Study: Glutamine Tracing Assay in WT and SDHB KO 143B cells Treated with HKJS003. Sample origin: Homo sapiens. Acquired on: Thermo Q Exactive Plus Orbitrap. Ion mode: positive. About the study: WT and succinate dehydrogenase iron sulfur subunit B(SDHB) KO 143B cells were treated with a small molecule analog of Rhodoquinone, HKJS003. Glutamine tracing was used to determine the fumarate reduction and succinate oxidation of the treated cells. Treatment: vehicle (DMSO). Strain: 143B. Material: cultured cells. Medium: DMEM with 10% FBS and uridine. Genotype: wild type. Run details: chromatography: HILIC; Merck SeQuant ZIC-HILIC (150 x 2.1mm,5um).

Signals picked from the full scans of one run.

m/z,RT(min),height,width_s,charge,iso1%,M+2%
212.095,7.73,1.3e7,36,-,-,-
214.091,7.73,5.6e5,37,-,-,-
289.157,7.75,6.5e5,14,-,-,-
205.068,7.75,4.9e5,6,-,-,-
263.074,7.78,5.5e5,11,1,10,-
247.140,7.78,4.7e5,10,-,-,-
74.061,7.80,6.6e6,7,1,4,-
164.030,7.80,1.2e6,13,1,6,-
250.051,7.80,7.7e5,13,-,-,-
260.172,7.80,5.0e5,10,-,-,-
406.132,7.80,4.7e5,11,1,20,-
88.076,7.83,4.6e6,36,-,-,-
234.077,7.83,4.5e6,11,1,9,5
113.108,7.83,2.6e6,75,-,-,-
194.103,7.83,5.3e5,13,-,-,-
120.066,7.85,4.2e7,11,1,4,1
102.055,7.85,8.5e6,11,1,5,-
203.053,7.85,9.8e5,13,1,8,-
391.102,7.85,5.7e5,10,1,17,-
214.067,7.85,4.5e5,11,-,-,-
380.152,7.85,4.3e5,10,1,23,15
74.061,7.87,7.9e6,7,1,4,-
132.066,7.87,2.1e6,6,-,-,-
335.095,7.87,1.2e6,9,1,13,-
213.099,7.87,1.1e6,39,-,-,-
251.124,7.87,6.8e5,10,-,-,-
139.123,7.92,1.7e6,92,-,-,-
90.055,7.92,1.3e6,6,-,-,-
221.019,7.95,7.4e5,17,-,-,-
280.092,7.97,3.1e7,16,1,9,1
296.066,7.97,4.2e6,16,1,10,6
491.180,7.97,6.0e5,9,-,-,-
90.055,7.99,6.4e6,6,-,-,-
132.066,7.99,3.8e6,7,1,5,-
397.646,7.99,1.3e6,11,2,47,-
269.095,7.99,9.1e5,11,2,29,-
132.081,7.99,7.4e5,11,-,-,-
86.061,7.99,5.6e5,20,-,-,-
258.084,7.99,4.4e5,16,-,-,-
104.107,8.02,7.5e6,7,1,8,-
526.198,8.02,7.2e6,10,2,44,-
91.052,8.02,1.8e6,6,-,-,-
111.092,8.02,1.5e6,39,-,-,-
336.087,8.02,1.4e6,14,1,8,-
537.195,8.04,1.3e7,11,1,18,4
794.298,8.04,2.0e6,10,1,30,-
654.749,8.04,1.8e6,9,2,70,-
665.746,8.04,5.4e5,7,2,59,-
258.110,8.06,4.6e8,14,1,9,1
132.077,8.06,1.5e8,13,1,5,1
90.055,8.06,6.9e6,9,-,-,-
362.084,8.06,3.1e6,13,-,-,-
284.107,8.06,2.7e6,13,1,12,-
133.074,8.06,2.3e6,11,-,-,-
91.053,8.06,2.0e6,9,-,-,-
262.103,8.06,1.6e6,10,2,21,-
114.067,8.06,1.1e6,17,-,-,-
553.169,8.06,9.3e5,10,1,16,-
283.110,8.06,7.3e5,13,-,-,-
523.199,8.06,5.8e5,11,-,-,-
261.604,8.06,5.7e5,9,-,-,-
772.316,8.06,5.1e5,7,-,-,-
515.213,8.09,2.3e7,10,1,18,4
89.055,8.09,5.1e6,4,-,-,-
184.073,8.09,1.8e6,14,-,-,-
389.180,8.09,1.5e6,11,1,14,-
361.088,8.09,7.1e5,14,-,-,-
230.186,8.09,6.3e5,14,-,-,-
124.999,8.09,5.2e5,10,-,-,-
259.108,8.11,1.5e6,14,-,-,-
125.000,8.11,7.0e5,14,-,-,-
258.088,8.11,5.2e5,16,-,-,-
126.022,8.13,4.6e6,6,-,-,-
446.159,8.13,8.1e5,16,-,-,-
348.070,8.13,4.3e5,17,-,-,-
129.066,8.16,1.8e6,13,-,-,-
135.066,8.16,1.1e6,7,-,-,-
132.102,8.16,9.5e5,33,-,-,-
89.055,8.18,6.0e7,6,-,-,-
405.209,8.18,1.2e6,14,1,21,-
316.140,8.18,9.7e5,13,-,-,-
101.071,8.21,4.4e5,17,-,-,-
154.072,8.21,4.3e5,14,-,-,-
107.079,8.23,1.1e7,7,-,-,-
156.077,8.23,9.1e6,11,-,-,-
152.087,8.23,3.8e5,16,-,-,-
89.055,8.25,1.2e8,7,-,-,-
74.097,8.25,1.8e7,54,-,-,-
130.050,8.25,1.8e7,14,1,7,-
126.022,8.25,1.0e7,10,-,-,-
154.093,8.25,4.2e6,13,1,18,90
135.067,8.25,3.6e6,16,-,-,-
170.058,8.25,3.4e6,11,-,-,-
154.096,8.25,1.7e6,13,-,-,-
72.081,8.25,1.1e6,40,-,-,-
148.074,8.25,7.4e5,13,-,-,-
229.118,8.25,6.9e5,7,-,-,-
154.100,8.25,6.2e5,14,-,-,-
136.064,8.28,4.9e8,14,1,0,1
153.084,8.28,2.3e7,14,-,-,-
147.077,8.28,1.6e7,14,1,6,3
153.090,8.28,7.9e6,16,-,-,-
88.052,8.28,4.1e6,14,-,-,-
84.045,8.28,3.7e6,14,-,-,-
113.108,8.28,2.8e6,30,-,-,-
107.066,8.28,2.2e6,14,-,-,-
134.057,8.28,1.7e6,16,-,-,-
171.077,8.28,8.9e5,16,-,-,-
95.061,8.28,5.5e5,47,-,-,-
167.049,8.28,5.5e5,13,-,-,-
106.075,8.28,4.7e5,16,-,-,-
180.103,8.28,4.6e5,14,-,-,-
87.049,8.28,4.3e5,16,-,-,-
118.053,8.28,3.9e5,14,-,-,-
152.093,8.28,3.8e5,16,-,-,-
154.087,8.30,5.5e8,14,1,0,1
177.090,8.30,3.4e7,14,1,2,1
135.061,8.30,2.1e7,13,-,-,-
107.079,8.30,1.1e7,8,-,-,-
152.081,8.30,1.9e6,13,-,-,-
110.027,8.30,1.1e6,13,-,-,-
83.060,8.30,9.7e5,13,-,-,-
332.562,8.30,4.3e5,8,-,-,-
363.087,8.30,3.9e5,10,-,-,-
89.055,8.32,1.2e8,8,-,-,-
664.117,8.32,5.8e6,13,1,26,7
146.093,8.32,2.1e6,14,-,-,-
123.056,8.32,1.4e6,16,-,-,-
176.087,8.32,1.3e6,14,-,-,-
136.048,8.32,5.7e5,7,-,-,-
136.072,8.32,5.7e5,13,-,-,-
82.052,8.32,5.0e5,16,-,-,-
128.018,8.32,3.9e5,16,-,-,-
156.077,8.35,1.1e7,7,-,-,-
154.082,8.35,3.3e6,10,-,-,-
307.167,8.35,8.1e5,16,-,-,-
154.025,8.35,4.6e5,16,-,-,-
244.166,8.35,4.5e5,34,-,-,-
136.012,8.35,4.4e5,14,-,-,-
329.137,8.35,3.9e5,21,-,-,-
138.068,8.37,2.6e6,10,-,-,-
90.055,8.39,1.1e6,6,-,-,-
158.059,8.39,8.4e5,21,-,-,-
74.097,8.42,1.9e7,6,-,-,-
176.069,8.42,6.3e6,20,-,-,-
90.092,8.42,1.2e6,126,-,-,-
100.113,8.42,8.2e5,93,-,-,-
74.097,8.44,2.0e7,6,-,-,-
130.159,8.44,1.5e7,91,-,-,-
139.123,8.44,2.3e6,40,-,-,-
111.092,8.44,1.7e6,18,-,-,-
234.077,8.44,8.6e5,11,-,-,-
192.043,8.44,5.3e5,13,-,-,-
158.046,8.44,4.7e5,18,-,-,-
365.106,8.44,3.9e5,9,-,-,-
195.088,8.46,1.0e6,10,-,-,-
123.041,8.46,8.5e5,51,-,-,-
190.071,8.46,8.4e5,10,1,16,-
196.085,8.46,5.8e5,10,-,-,-
198.051,8.46,5.2e5,10,-,-,-
148.060,8.51,4.7e5,6,-,-,-
74.097,8.54,1.7e7,7,-,-,-
90.056,8.56,4.3e6,11,-,-,-
361.183,8.56,1.0e6,11,1,13,-
150.061,8.56,4.3e5,9,-,-,-
113.108,8.58,3.3e6,16,-,-,-
335.090,8.58,2.2e6,16,-,-,-
227.114,8.58,1.1e6,13,1,10,-
150.067,8.58,1.0e6,6,-,-,-
144.982,8.58,9.0e5,23,-,-,-
153.071,8.58,8.9e5,6,-,-,-
333.084,8.58,3.9e5,17,-,-,-
104.071,8.61,1.5e6,13,-,-,-
83.061,8.61,7.5e5,20,-,-,-
87.045,8.61,4.2e5,10,-,-,-
146.981,8.61,3.9e5,16,-,-,-
308.091,8.63,2.9e7,13,1,8,4
156.077,8.63,1.7e7,21,1,7,-
313.108,8.63,1.6e7,11,-,-,-
314.105,8.63,1.1e7,11,1,2,5
309.088,8.63,4.9e6,11,-,-,-
330.073,8.63,4.3e6,17,1,6,3
311.102,8.63,3.2e6,11,1,17,-
107.066,8.63,2.9e6,6,-,-,-
86.052,8.63,2.4e6,6,-,-,-
87.049,8.63,2.3e6,6,-,-,-
312.098,8.63,2.2e6,11,-,-,-
179.049,8.63,1.3e6,13,-,-,-
132.057,8.63,8.6e5,6,-,-,-
134.063,8.63,8.3e5,6,-,-,-
86.061,8.63,4.6e5,14,-,-,-
88.076,8.65,4.6e6,16,-,-,-
110.072,8.65,4.4e6,35,1,6,-
106.050,8.65,1.6e6,13,-,-,-
103.052,8.65,1.1e6,6,-,-,-
132.050,8.65,1.1e6,7,-,-,-
346.047,8.65,8.9e5,16,-,-,-
315.102,8.65,8.5e5,13,1,17,-
331.069,8.65,6.9e5,16,-,-,-
336.087,8.68,1.7e6,16,-,-,-
